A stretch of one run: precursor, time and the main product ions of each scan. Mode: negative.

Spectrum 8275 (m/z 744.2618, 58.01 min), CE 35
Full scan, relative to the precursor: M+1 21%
[450.3237,100]
[449.1414,95]
[726.2579,93]
[700.3854,92]
[708.2972,73]
[405.3006,72]
[406.2843,51]
[699.4368,41]
[707.4379,39]
[432.2106,36]
[369.1004,28]
[485.2136,28]
[370.4288,26]
[725.2426,24]
[486.2032,23]
[431.1224,22]
[294.2552,21]
[240.1040,19]
[682.4258,18]
[320.2375,18]
[470.4308,17]
[293.2866,16]
[698.3054,16]
[664.2436,15]
[414.2128,15]
[690.3135,15]
[351.0726,13]
[321.2286,11]

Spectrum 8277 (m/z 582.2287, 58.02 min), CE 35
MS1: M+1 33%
[430.1857,100]
[308.1245,76]
[286.1031,37]
[309.2549,36]
[564.3705,30]
[272.1692,27]
[412.1530,23]
[506.3668,19]
[254.2560,19]
[368.2286,16]
[520.5018,14]
[438.3267,12]
[376.2720,8]
[495.3476,8]
[288.1709,7]
[420.1432,7]
[563.3943,7]
[538.3172,7]
[484.4491,6]
[306.2566,6]
[327.2900,6]
[178.9596,5]
[519.7004,5]
[502.2507,5]
[338.0604,5]
[454.3839,5]
[476.1077,5]
[472.2299,5]

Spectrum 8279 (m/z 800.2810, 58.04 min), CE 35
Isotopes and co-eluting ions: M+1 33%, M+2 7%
[506.2026,100]
[488.2007,44]
[782.3037,40]
[507.3143,23]
[542.1913,22]
[783.2170,21]
[470.1865,12]
[764.3303,12]
[444.2618,11]
[452.2333,10]
[765.3489,8]
[462.2820,8]
[489.1654,8]
[377.2349,7]
[671.3767,7]
[383.2318,6]
[747.3441,6]
[419.2081,6]
[635.3601,6]
[254.1258,6]
[746.3187,6]
[543.2915,6]
[380.2811,5]
[323.1568,5]
[445.2220,4]
[471.2155,4]
[341.1146,4]
[720.3579,4]

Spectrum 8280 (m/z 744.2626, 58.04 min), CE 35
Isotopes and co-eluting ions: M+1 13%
[700.3096,100]
[450.2183,92]
[449.1846,90]
[726.2364,85]
[708.3626,78]
[405.2333,62]
[699.4542,53]
[406.2187,39]
[725.4249,38]
[369.3243,37]
[485.1650,32]
[432.3006,31]
[431.1482,28]
[682.4865,22]
[293.1339,21]
[681.7924,19]
[707.4265,17]
[294.2067,16]
[486.2995,15]
[320.1964,14]
[351.2127,13]
[362.3198,13]
[370.2839,13]
[664.3275,13]
[326.1428,12]
[388.1884,11]
[614.3611,11]
[690.3585,11]

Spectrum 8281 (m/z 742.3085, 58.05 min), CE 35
[698.3880,100]
[724.2123,53]
[680.4384,25]
[469.1220,12]
[272.1878,9]
[706.2771,9]
[308.1179,8]
[254.0813,7]
[569.4863,6]
[666.3145,6]
[425.3180,5]
[309.2073,5]
[613.4108,5]
[522.2847,3]
[310.1917,3]
[642.3749,3]
[712.3310,3]
[521.2019,3]
[566.2068,3]
[662.3657,2]
[403.2687,2]
[624.4034,2]
[725.3981,2]
[546.4189,2]
[369.2625,2]
[694.3145,2]

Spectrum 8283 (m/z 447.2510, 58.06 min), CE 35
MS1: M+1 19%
[279.2458,100]

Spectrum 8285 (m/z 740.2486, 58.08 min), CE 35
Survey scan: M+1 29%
[723.2012,100]
[705.3048,34]
[697.3754,32]
[308.1481,26]
[711.2243,19]
[641.4749,17]
[309.1835,13]
[405.2231,13]
[521.3051,12]
[679.3498,12]
[623.3132,11]
[468.0840,10]
[432.3317,8]
[696.4755,8]
[565.3091,8]
[661.3952,7]
[564.4716,6]
[520.3304,6]
[447.2772,6]
[449.2703,6]
[693.3049,6]
[369.2031,5]
[467.0852,5]
[483.2863,5]
[707.2523,5]
[387.1171,4]
[681.1790,4]
[579.3746,4]

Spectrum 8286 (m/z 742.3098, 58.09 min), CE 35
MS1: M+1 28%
[698.4122,100]
[724.1782,60]
[680.3188,17]
[569.4244,10]
[706.2503,10]
[469.2575,9]
[666.3397,7]
[308.2030,7]
[272.1772,6]
[309.2124,6]
[642.3879,6]
[624.2568,5]
[254.0389,5]
[712.4202,5]
[613.3392,4]
[697.3514,4]
[566.0590,4]
[425.2881,4]
[310.2303,3]
[522.3169,3]
[405.2757,3]
[546.3015,2]
[682.2296,2]

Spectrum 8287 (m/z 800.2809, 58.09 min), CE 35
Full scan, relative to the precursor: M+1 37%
[506.1671,100]
[782.2783,48]
[488.1758,38]
[783.2222,27]
[507.2681,26]
[542.1435,21]
[419.2263,14]
[444.2367,11]
[377.1772,11]
[489.3113,11]
[746.4932,9]
[765.4207,9]
[470.2664,9]
[671.3398,9]
[764.3942,8]
[254.0374,8]
[452.2349,8]
[543.2738,7]
[383.1796,5]
[635.3899,5]
[524.2890,5]
[646.3998,5]
[380.2785,4]
[426.2057,4]
[408.3486,4]
[445.3391,4]
[462.5419,4]
[323.0917,4]

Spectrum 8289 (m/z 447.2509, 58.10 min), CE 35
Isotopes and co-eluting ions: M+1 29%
[279.2613,100]

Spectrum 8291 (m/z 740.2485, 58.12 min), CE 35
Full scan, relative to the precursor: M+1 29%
[723.3105,100]
[697.3312,39]
[705.2722,31]
[308.1582,26]
[623.2393,21]
[641.3732,21]
[711.2405,17]
[309.1221,15]
[679.2151,13]
[468.3203,13]
[565.2320,12]
[449.2533,11]
[467.2975,9]
[521.2704,8]
[405.2342,7]
[661.2498,7]
[403.2485,6]
[579.2132,6]
[693.3265,6]
[640.4241,5]
[622.4486,5]
[447.1407,4]
[431.2316,4]
[432.2609,4]
[696.3380,4]
[369.3054,4]
[414.3236,4]
[707.1764,3]

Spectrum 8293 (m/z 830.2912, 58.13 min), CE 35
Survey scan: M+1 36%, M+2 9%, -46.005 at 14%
[812.2339,100]
[506.2752,68]
[798.2402,54]
[488.2509,35]
[786.4534,20]
[701.4022,17]
[714.3270,13]
[754.4043,12]
[780.4044,12]
[470.2606,12]
[813.2269,11]
[377.1287,11]
[669.2994,9]
[794.2228,8]
[462.1324,8]
[654.4781,7]
[505.2248,7]
[359.0365,7]
[750.4349,7]
[767.6544,6]
[504.1942,6]
[383.2571,5]
[785.4733,5]
[810.7178,5]
[426.3543,5]
[776.3118,5]
[323.1762,5]
[419.1104,4]

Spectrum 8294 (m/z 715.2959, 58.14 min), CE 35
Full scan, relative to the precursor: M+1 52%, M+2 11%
[669.1718,100]
[511.5270,93]
[529.5712,77]
[697.1407,77]
[671.6199,59]
[670.7947,58]
[697.8489,47]
[613.1351,47]
[629.5764,43]
[655.4285,33]
[443.3882,32]
[499.3730,32]
[645.4636,29]
[507.2567,29]
[684.9925,28]
[633.5878,27]
[539.3094,26]
[589.2148,25]
[385.3232,24]
[696.2310,22]
[325.2877,21]
[293.1370,21]
[483.1190,18]
[587.2219,17]
[517.0520,15]
[350.1396,14]
[281.1066,14]
[635.1446,14]

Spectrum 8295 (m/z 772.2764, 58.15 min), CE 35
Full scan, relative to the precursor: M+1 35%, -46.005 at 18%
[673.3912,100]
[697.3872,78]
[741.2427,77]
[755.1712,53]
[655.1090,43]
[405.2325,43]
[641.3676,23]
[737.3168,23]
[623.3602,19]
[587.2770,17]
[637.2506,15]
[713.4073,14]
[723.4058,13]
[309.0043,12]
[308.2126,11]
[597.3129,9]
[567.3687,9]
[729.5350,9]
[727.4986,9]
[401.8245,8]
[763.5640,8]
[605.3954,8]
[448.9537,8]
[711.4152,7]
[622.7463,7]
[635.2378,7]
[675.6677,7]
[419.2457,7]

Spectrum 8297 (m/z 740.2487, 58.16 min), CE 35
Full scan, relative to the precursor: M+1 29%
[723.1839,100]
[705.2964,50]
[697.1664,45]
[308.1624,43]
[641.3791,37]
[623.2668,31]
[309.2015,22]
[711.3974,19]
[679.3333,16]
[521.2924,14]
[405.2961,10]
[431.1994,9]
[468.1617,9]
[483.2010,8]
[565.2332,8]
[432.2475,8]
[449.1844,7]
[640.4649,7]
[681.2953,7]
[369.3089,6]
[564.2585,5]
[693.2020,5]
[403.2454,5]
[520.3204,5]
[413.2782,5]
[710.6195,5]
[707.2703,4]
[447.2349,4]

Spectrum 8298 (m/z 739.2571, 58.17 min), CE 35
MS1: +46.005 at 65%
[721.5175,100]
[720.8914,57]
[719.9141,55]
[306.1721,51]
[639.2104,36]
[694.4827,31]
[465.3646,30]
[637.8836,25]
[466.3314,25]
[695.3535,23]
[638.5013,22]
[588.9341,21]
[659.2026,20]
[601.0058,19]
[571.6693,19]
[557.5596,19]
[707.9669,17]
[579.3793,16]
[691.6196,16]
[601.8848,16]
[304.0714,14]
[653.0588,14]
[565.2809,14]
[702.5882,13]
[533.6236,12]
[307.1219,12]
[576.3109,11]
[631.2526,11]

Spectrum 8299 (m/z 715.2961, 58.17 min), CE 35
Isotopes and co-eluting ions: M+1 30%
[671.4270,100]
[529.1796,97]
[697.6312,72]
[670.1933,66]
[511.3168,52]
[684.9266,43]
[629.6207,36]
[692.8935,35]
[404.4072,31]
[670.7980,21]
[597.2490,21]
[354.9586,21]
[696.8558,20]
[683.7057,20]
[643.9601,18]
[669.3400,16]
[535.6550,16]
[653.4315,15]
[661.3218,14]
[565.1959,13]
[698.3402,13]
[439.2674,13]
[450.1139,11]
[268.8836,11]
[531.4787,10]
[489.4786,10]
[558.4074,9]
[510.4718,9]

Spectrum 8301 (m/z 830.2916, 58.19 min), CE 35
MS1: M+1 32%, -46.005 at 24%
[812.3259,100]
[798.2025,88]
[506.3032,69]
[780.1123,24]
[488.2662,20]
[701.2504,20]
[811.4860,18]
[754.3099,18]
[786.3838,18]
[669.0801,18]
[452.1517,13]
[377.2367,12]
[470.2361,12]
[714.0977,12]
[813.3600,8]
[419.2502,8]
[462.3461,8]
[793.9354,7]
[254.2831,7]
[776.2640,6]
[768.3355,6]
[718.3890,6]
[582.4485,6]
[614.3544,5]
[323.2244,5]
[711.1861,5]
[787.1965,5]
[471.3823,4]

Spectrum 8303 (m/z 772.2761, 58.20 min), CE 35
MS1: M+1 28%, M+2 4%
[672.3138,100]
[740.1636,62]
[654.2044,47]
[640.3187,44]
[754.3654,37]
[308.1736,35]
[622.3314,26]
[736.3514,19]
[596.2588,12]
[636.2955,11]
[610.5037,9]
[578.5064,9]
[545.1272,9]
[722.3193,8]
[712.2676,7]
[534.2551,7]
[727.9503,7]
[463.2150,7]
[499.3652,6]
[272.1837,6]
[604.2349,5]
[254.1283,5]
[564.3812,5]
[306.1230,4]
[728.5804,4]
[568.4768,4]
[660.4374,3]
[640.9355,3]

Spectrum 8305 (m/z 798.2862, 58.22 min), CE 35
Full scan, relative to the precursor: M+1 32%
[780.3036,100]
[506.3241,72]
[504.2643,59]
[540.2282,42]
[486.2887,41]
[488.3099,40]
[754.4634,25]
[644.3267,20]
[470.3140,19]
[669.3735,19]
[452.3173,18]
[762.4388,15]
[254.1539,15]
[522.3431,14]
[444.2292,13]
[408.2125,13]
[383.2167,11]
[442.3258,10]
[377.2117,10]
[272.2775,10]
[736.2726,9]
[323.3154,9]
[341.3229,9]
[764.3212,9]
[505.6503,9]
[434.1399,8]
[460.1870,7]
[651.2764,7]

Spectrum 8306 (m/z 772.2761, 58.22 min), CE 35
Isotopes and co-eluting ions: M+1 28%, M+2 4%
[638.3807,100]
[308.2118,28]
[562.4681,12]
[756.0809,8]
[624.2475,8]
[674.3461,6]
[742.2734,5]
[315.2869,5]
[620.2076,4]
[656.2414,4]
[606.1246,4]
[588.3942,3]
[751.7713,3]
[290.0170,3]
[642.5071,3]
[738.2981,3]
[526.3073,3]
[698.2230,2]
[405.2637,2]
[733.8502,2]
[727.6827,2]

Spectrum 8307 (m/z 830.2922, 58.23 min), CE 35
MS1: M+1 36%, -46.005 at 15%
[812.4684,100]
[798.2429,78]
[506.2524,49]
[780.1221,40]
[669.2998,34]
[811.7261,28]
[470.1121,20]
[377.2237,18]
[488.3458,17]
[794.4274,16]
[754.4808,15]
[797.5982,14]
[452.1940,13]
[714.2693,13]
[359.1854,11]
[419.1231,9]
[632.4431,9]
[736.3663,8]
[813.3769,8]
[753.7748,7]
[279.2633,6]
[614.2693,6]
[786.3863,5]
[408.3483,5]
[341.2531,5]
[768.3589,5]
[323.1273,5]
[718.3243,5]

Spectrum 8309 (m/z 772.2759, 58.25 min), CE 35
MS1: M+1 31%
[672.3515,100]
[654.3105,65]
[640.2916,45]
[740.2686,44]
[754.2040,43]
[308.1888,39]
[622.2195,23]
[636.2778,18]
[728.2979,11]
[722.3181,11]
[578.1881,10]
[696.3340,8]
[736.3444,8]
[534.4014,8]
[596.2249,6]
[710.3358,6]
[499.2214,6]
[272.1525,5]
[563.4109,5]
[753.1342,5]
[692.4432,4]
[545.2936,4]
[712.2829,4]
[564.3067,4]
[560.5149,4]
[306.2714,4]
[610.3314,3]
[634.2042,3]

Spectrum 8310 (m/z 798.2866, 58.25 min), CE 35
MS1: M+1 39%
[780.3845,100]
[506.2866,96]
[504.2939,64]
[540.1994,51]
[488.2247,44]
[486.2524,27]
[669.3775,22]
[470.3038,20]
[754.4405,18]
[444.3407,17]
[254.1232,17]
[644.2250,16]
[442.1925,16]
[762.4297,13]
[736.1915,12]
[462.2696,12]
[779.6761,11]
[323.1721,11]
[383.2536,11]
[426.0312,11]
[417.1749,10]
[419.2100,10]
[744.4932,10]
[522.2542,9]
[452.2755,9]
[468.2723,9]
[460.3060,7]
[753.7070,7]

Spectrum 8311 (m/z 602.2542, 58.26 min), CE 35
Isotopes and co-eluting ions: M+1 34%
[308.0737,100]
[584.2635,12]
[254.0945,6]
[558.1360,3]
[179.0358,3]
[564.0622,3]
[272.0774,2]

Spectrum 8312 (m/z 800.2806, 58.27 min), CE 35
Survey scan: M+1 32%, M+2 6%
[507.2280,100]
[506.1795,95]
[783.2577,74]
[784.3128,65]
[489.2321,64]
[488.1562,41]
[508.3182,31]
[542.2112,30]
[543.3100,26]
[419.2803,23]
[445.0814,20]
[765.3947,19]
[420.2833,19]
[758.3857,15]
[747.2664,14]
[544.3272,13]
[490.2197,13]
[254.2291,13]
[378.3597,12]
[377.1182,11]
[471.2659,11]
[673.3331,10]
[462.3321,10]
[766.4480,10]
[444.1494,10]
[672.4086,10]
[383.1790,9]
[647.3310,9]

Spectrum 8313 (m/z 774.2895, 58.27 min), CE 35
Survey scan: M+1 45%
[638.3715,100]
[308.1776,31]
[562.2808,13]
[624.3503,10]
[756.3130,6]
[742.1993,6]
[272.2465,4]
[290.0681,4]
[674.3633,4]
[606.2357,4]
[315.3385,3]
[656.4050,3]
[620.4586,3]
[594.4419,3]
[254.1362,3]
[655.4801,2]
[755.6074,2]
[741.1103,2]
[509.4150,2]

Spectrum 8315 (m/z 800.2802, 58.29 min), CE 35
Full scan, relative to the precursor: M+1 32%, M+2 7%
[506.3300,100]
[782.2930,95]
[488.1946,66]
[542.3115,45]
[470.2892,22]
[444.1853,21]
[756.3898,15]
[452.2303,15]
[419.1269,14]
[505.7059,14]
[671.2851,13]
[646.2293,11]
[254.1131,11]
[377.1504,10]
[635.3400,10]
[746.1009,9]
[764.4335,8]
[390.1211,8]
[383.2242,8]
[426.2091,8]
[462.0953,7]
[524.1202,7]
[763.8084,6]
[738.4037,5]
[341.1133,5]
[359.0986,5]
[783.4616,5]
[408.3204,5]

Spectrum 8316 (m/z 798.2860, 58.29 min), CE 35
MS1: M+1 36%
[780.3223,100]
[504.1924,71]
[506.2339,58]
[486.2228,47]
[488.1765,44]
[540.2069,42]
[754.3335,25]
[644.2875,22]
[669.3517,20]
[442.1022,17]
[470.3173,16]
[762.2584,16]
[383.3165,12]
[452.2958,11]
[417.2365,11]
[254.1730,11]
[779.6431,11]
[444.2938,11]
[744.1656,11]
[736.2175,10]
[419.2690,10]
[468.1581,9]
[542.1438,9]
[323.1768,9]
[522.0690,8]
[290.1976,8]
[426.1445,7]
[408.2595,7]

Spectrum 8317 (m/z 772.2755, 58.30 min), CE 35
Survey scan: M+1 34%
[672.4105,100]
[640.3857,46]
[754.2466,44]
[654.3564,39]
[740.2740,39]
[622.2902,32]
[636.2876,29]
[308.1509,26]
[736.2731,14]
[722.1287,10]
[578.4477,8]
[728.4152,7]
[596.4315,7]
[712.3058,6]
[272.1865,6]
[660.3384,5]
[710.5707,5]
[564.3651,5]
[724.4688,4]
[563.3917,4]
[449.1805,4]
[610.4662,4]
[626.4185,4]
[678.2166,4]
[534.4838,4]
[604.2557,4]
[598.3776,4]
[560.2571,3]

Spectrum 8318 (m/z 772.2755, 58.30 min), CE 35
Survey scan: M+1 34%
[638.3647,100]
[308.0970,28]
[562.3392,22]
[624.2247,12]
[637.6116,6]
[606.0961,5]
[315.3201,5]
[756.4480,4]
[673.1154,4]
[620.2041,4]
[742.2859,4]
[741.2128,3]
[290.1082,3]
[254.1064,3]
[755.5147,3]
[272.1914,3]
[656.3438,2]
[674.1513,2]

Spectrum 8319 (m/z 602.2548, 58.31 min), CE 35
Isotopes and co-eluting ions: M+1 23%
[308.0900,100]
[584.2700,13]
[272.2262,8]
[254.1226,5]
[290.1110,3]
[542.1610,2]

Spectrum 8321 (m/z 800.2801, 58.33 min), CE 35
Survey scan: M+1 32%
[506.2161,100]
[782.3131,65]
[488.1693,64]
[542.2527,38]
[444.1281,22]
[646.3192,17]
[470.2726,17]
[764.2521,17]
[419.2131,17]
[756.3832,14]
[254.1652,13]
[452.2310,12]
[671.4282,10]
[746.4323,9]
[426.2855,8]
[781.5872,8]
[462.2185,8]
[377.1926,8]
[323.1147,7]
[524.3267,7]
[341.2884,7]
[505.5754,5]
[383.1696,5]
[584.2425,5]
[408.2692,4]
[738.2859,4]
[359.2457,4]
[401.1645,4]

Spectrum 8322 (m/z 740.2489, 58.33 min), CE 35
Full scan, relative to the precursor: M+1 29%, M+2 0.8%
[640.2950,100]
[722.2703,95]
[622.2943,81]
[308.0784,56]
[696.1875,23]
[704.2261,22]
[578.2946,15]
[520.3105,9]
[431.1859,9]
[678.3670,8]
[710.3242,8]
[660.3301,7]
[272.2164,7]
[413.2306,7]
[564.3281,6]
[604.3157,6]
[680.3760,6]
[692.2654,5]
[254.1726,4]
[467.3967,4]
[568.2521,4]
[534.3028,3]
[290.1843,3]
[566.1723,3]
[552.1966,3]
[679.7156,3]
[331.2732,2]

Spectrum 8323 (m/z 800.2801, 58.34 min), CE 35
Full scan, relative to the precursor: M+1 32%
[507.2792,100]
[783.2809,99]
[784.2830,90]
[506.1345,89]
[488.2657,72]
[489.2366,67]
[508.3630,41]
[543.2533,29]
[542.1541,28]
[490.2008,26]
[766.4698,21]
[470.1922,20]
[471.1902,18]
[758.4232,17]
[765.3005,16]
[420.2342,16]
[672.2858,16]
[419.1830,16]
[377.0180,16]
[444.2678,14]
[445.2725,13]
[740.4680,11]
[647.3497,11]
[525.3011,11]
[747.4135,10]
[544.2206,10]
[462.1541,10]
[757.7554,10]

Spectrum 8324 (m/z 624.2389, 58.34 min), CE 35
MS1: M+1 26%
[308.1579,100]
[606.2617,97]
[272.0308,32]
[470.0866,26]
[315.2778,25]
[351.3804,24]
[254.1744,22]
[580.2959,21]
[562.4083,18]
[290.1106,15]
[495.2965,13]
[446.3813,10]
[364.9568,8]
[588.3152,6]
[579.5503,5]
[306.0946,4]
[496.2757,4]
[510.4691,4]
[330.1228,3]
[565.3201,3]
[464.4282,3]
[179.0558,3]
[594.5551,3]
[526.3660,3]
[192.2135,2]
[416.2381,2]
[428.2327,2]

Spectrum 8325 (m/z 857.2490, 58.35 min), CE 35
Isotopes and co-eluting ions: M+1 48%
[813.3464,100]
[810.6118,7]
[839.3877,6]
[794.2166,4]
[703.4769,3]
[803.4685,3]
[786.1564,3]
[727.3889,2]
[660.1396,2]
[821.4888,2]

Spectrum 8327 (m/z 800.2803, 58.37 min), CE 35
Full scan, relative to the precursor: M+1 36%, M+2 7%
[506.2446,100]
[782.3026,65]
[488.2178,58]
[542.2318,41]
[444.3102,20]
[764.1849,16]
[470.1841,15]
[419.2902,14]
[646.2482,11]
[671.3694,11]
[254.0998,11]
[756.3900,10]
[452.2422,9]
[426.2411,9]
[781.3775,9]
[377.3055,9]
[524.1661,8]
[462.4289,8]
[408.2875,8]
[746.4279,7]
[323.1117,6]
[434.2974,5]
[383.2344,5]
[584.1474,5]
[365.3690,5]
[720.4633,5]
[341.2313,5]
[359.1899,4]

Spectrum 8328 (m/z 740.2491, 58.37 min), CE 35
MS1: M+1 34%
[722.2097,100]
[640.2768,88]
[622.1923,69]
[308.1017,58]
[704.3414,29]
[696.2016,18]
[710.3141,18]
[578.3615,13]
[431.2844,10]
[678.1854,10]
[564.0967,8]
[680.1899,8]
[660.3120,6]
[272.1898,6]
[604.2961,6]
[560.4163,5]
[520.2325,5]
[534.2355,4]
[254.0106,4]
[692.3585,4]
[403.2255,3]
[552.3996,3]
[568.2945,3]
[447.1495,3]
[678.7963,3]
[467.2396,3]
[413.1185,2]
[481.2438,2]

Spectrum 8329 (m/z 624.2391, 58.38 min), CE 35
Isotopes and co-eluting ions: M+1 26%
[308.0936,100]
[606.2704,91]
[272.1262,43]
[254.1199,30]
[470.2579,30]
[315.1674,26]
[580.4152,16]
[290.0952,14]
[351.2618,13]
[588.2178,12]
[495.2956,11]
[446.1300,11]
[485.5000,7]
[209.9704,7]
[562.2971,6]
[306.0948,5]
[428.2714,3]
[330.2233,3]
[365.2183,3]
[179.1344,3]
[577.8802,2]
[494.5681,2]
[416.7753,2]

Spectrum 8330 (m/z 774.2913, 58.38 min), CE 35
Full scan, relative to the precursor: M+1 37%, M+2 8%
[639.3254,100]
[638.3090,66]
[308.0813,30]
[563.2634,20]
[562.2994,12]
[625.1068,8]
[309.2318,7]
[315.3079,7]
[624.2532,6]
[607.3741,5]
[757.1345,4]
[756.1873,3]
[743.2808,3]
[742.5395,3]
[606.4301,3]
[254.0678,2]

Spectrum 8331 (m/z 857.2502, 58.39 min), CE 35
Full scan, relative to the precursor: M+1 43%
[813.2615,100]
[838.2438,4]
[695.4228,3]
[670.9252,3]
[767.3531,2]
[542.2971,2]

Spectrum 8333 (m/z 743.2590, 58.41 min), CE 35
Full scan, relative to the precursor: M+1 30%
[405.1860,100]
[449.2068,33]
[387.1646,13]
[369.2515,13]
[361.2810,12]
[725.2609,9]
[485.2663,9]
[351.2146,7]
[699.4030,7]
[240.2107,5]
[325.1079,4]
[698.4551,4]
[431.1141,4]
[233.0585,3]
[329.0997,3]
[293.2770,3]
[259.1271,3]
[413.2305,2]
[276.1180,2]
[467.0081,2]

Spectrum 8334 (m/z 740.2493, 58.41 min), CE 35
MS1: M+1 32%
[722.2547,100]
[640.3478,77]
[308.1407,55]
[622.3000,51]
[704.2424,23]
[710.2884,18]
[696.4153,15]
[678.3695,12]
[680.2375,12]
[578.3988,8]
[564.3258,8]
[721.6421,7]
[431.2076,7]
[272.1183,6]
[695.7829,5]
[413.4440,5]
[520.2689,5]
[467.2508,4]
[660.3576,4]
[253.9237,4]
[568.3068,4]
[692.3924,4]
[405.3667,4]
[552.2183,4]
[604.4536,3]
[534.3891,3]
[566.1390,3]
[403.1568,3]

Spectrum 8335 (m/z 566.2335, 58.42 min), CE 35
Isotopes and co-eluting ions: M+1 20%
[422.2571,100]
[548.4073,29]
[272.1353,28]
[308.1258,27]
[270.1168,20]
[530.3400,14]
[486.3159,12]
[254.0839,11]
[293.3474,9]
[227.9974,7]
[504.2820,7]
[522.3990,6]
[352.2922,6]
[360.3611,6]
[210.1425,5]
[547.8051,5]
[386.4257,3]
[479.2618,3]
[404.2676,3]
[178.9624,3]
[290.1907,2]
[306.2441,2]
[440.2717,2]
[512.2632,2]

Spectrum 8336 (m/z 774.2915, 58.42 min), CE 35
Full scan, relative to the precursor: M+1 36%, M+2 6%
[639.2796,100]
[638.2883,38]
[308.0901,26]
[563.3809,18]
[309.1075,10]
[562.2667,8]
[625.3548,7]
[624.4290,6]
[757.1390,6]
[743.4400,5]
[316.3061,3]
[657.4013,3]
[272.1173,3]
[315.2958,2]
[607.2101,2]
[254.2490,2]
[656.0998,2]

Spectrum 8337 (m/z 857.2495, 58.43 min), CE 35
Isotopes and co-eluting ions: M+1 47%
[813.3798,100]
[701.5496,4]
[838.2390,3]
[767.0710,3]
[702.2988,2]
[703.4205,2]

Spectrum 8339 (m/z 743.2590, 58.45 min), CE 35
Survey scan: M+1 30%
[405.1732,100]
[449.2606,32]
[387.2287,12]
[361.1707,11]
[485.1558,11]
[369.1550,10]
[351.3036,8]
[725.3772,8]
[699.3063,6]
[325.2448,6]
[233.0185,4]
[431.1447,3]
[259.0315,3]
[329.2454,3]
[293.2265,3]
[698.4202,3]
[240.2398,2]
[724.6149,2]

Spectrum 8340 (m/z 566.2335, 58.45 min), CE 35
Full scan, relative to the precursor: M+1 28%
[422.2283,100]
[272.1559,39]
[548.2272,29]
[308.2222,23]
[270.1135,20]
[293.2603,17]
[486.2763,16]
[254.1739,13]
[530.2874,13]
[504.4315,11]
[352.2847,9]
[522.3356,8]
[360.2060,8]
[209.9964,5]
[179.0325,5]
[228.0464,5]
[306.0924,4]
[404.2709,4]
[290.1208,3]
[479.2503,3]
[512.2520,3]
[386.1837,3]
[491.2590,2]
[469.4029,2]

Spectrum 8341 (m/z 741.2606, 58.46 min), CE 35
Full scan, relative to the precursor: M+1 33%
[405.2592,100]
[403.2325,93]
[723.3857,54]
[449.2427,34]
[369.1526,33]
[483.2266,30]
[447.1518,23]
[308.1516,22]
[722.7648,19]
[697.2937,16]
[623.3006,14]
[351.2624,13]
[385.2738,11]
[705.2059,11]
[641.4018,9]
[387.2344,9]
[711.3096,8]
[325.2030,8]
[240.1903,7]
[309.0917,7]
[361.1640,7]
[359.2757,7]
[612.3782,7]
[327.0599,6]
[579.3719,5]
[291.2509,5]
[432.0259,4]
[413.2890,4]

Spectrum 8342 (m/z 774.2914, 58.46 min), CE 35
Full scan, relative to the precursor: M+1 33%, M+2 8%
[639.4234,100]
[638.3712,36]
[308.0793,20]
[563.3948,16]
[625.2294,10]
[309.1783,10]
[757.1650,7]
[562.2775,7]
[743.3147,6]
[624.1769,5]
[606.6403,4]
[646.0816,3]
[290.1091,3]
[731.2567,3]
[272.2243,3]
[315.2837,3]
[316.2268,2]
[729.4081,2]

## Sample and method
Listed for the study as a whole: Petroselinum crispum, blank sample
Instrument: LTQ-FT (Thermo Fisher Scientific)
Sample: tissue: root; organism: Petroselinum crispum; cultivar: Paramount; treatment: cultivation shelf grown, 34S labeled
Study: LC-MS analysis of parsley
